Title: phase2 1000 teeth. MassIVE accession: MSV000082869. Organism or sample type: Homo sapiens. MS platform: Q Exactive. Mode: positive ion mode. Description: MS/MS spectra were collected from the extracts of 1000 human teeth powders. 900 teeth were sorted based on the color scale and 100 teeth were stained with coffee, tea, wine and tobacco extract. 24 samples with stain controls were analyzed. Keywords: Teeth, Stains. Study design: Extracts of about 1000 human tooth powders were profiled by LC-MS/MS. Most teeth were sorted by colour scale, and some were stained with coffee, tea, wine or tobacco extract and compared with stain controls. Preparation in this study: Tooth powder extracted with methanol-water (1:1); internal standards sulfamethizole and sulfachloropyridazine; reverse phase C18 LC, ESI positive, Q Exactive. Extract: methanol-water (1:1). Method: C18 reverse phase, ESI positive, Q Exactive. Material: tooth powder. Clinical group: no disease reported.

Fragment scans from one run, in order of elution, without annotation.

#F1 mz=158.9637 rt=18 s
m/z (Th): 90.9765; 99.0914; 100.0755; 141.1018; 142.0971
I: 100; 4; 34; 4; 4

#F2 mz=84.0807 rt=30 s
m/z (Th): 82.0653; 84.0807
I: 2; 100

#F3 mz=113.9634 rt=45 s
m/z (Th): 79.0543; 86.0599; 90.9475; 91.0572; 96.0442; 96.0804; 97.0281; 108.9581; 113.9634
I: 2; 33; 100; 22; 4; 4; 4; 25; 35

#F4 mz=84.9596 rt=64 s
m/z (Th): 84.9597; 85.0285; 85.0396; 85.0647; 85.0759; 85.0842
I: 100; 12; 45; 7; 16; 3

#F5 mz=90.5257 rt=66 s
m/z (Th): 79.0179; 88.0041; 88.0230
I: 100; 7; 42

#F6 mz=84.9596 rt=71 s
m/z (Th): 84.9597; 85.0286; 85.0396; 85.0470; 85.0645; 85.0760; 85.0841
I: 100; 7; 37; 5; 4; 15; 3

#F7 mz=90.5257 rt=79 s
m/z (Th): 79.0179; 88.0041; 88.0231
I: 100; 5; 35

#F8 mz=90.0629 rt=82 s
m/z (Th): 79.0179; 87.0040; 88.0231; 90.0630
I: 100; 18; 40; 3

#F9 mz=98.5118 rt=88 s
m/z (Th): 77.9988; 87.0040; 90.9476; 96.0091
I: 9; 100; 13; 7

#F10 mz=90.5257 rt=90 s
m/z (Th): 79.0179; 88.0231
I: 100; 50

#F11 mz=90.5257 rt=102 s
m/z (Th): 79.0179; 88.0231
I: 100; 46

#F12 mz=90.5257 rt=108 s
m/z (Th): 79.0179; 88.0230
I: 100; 48
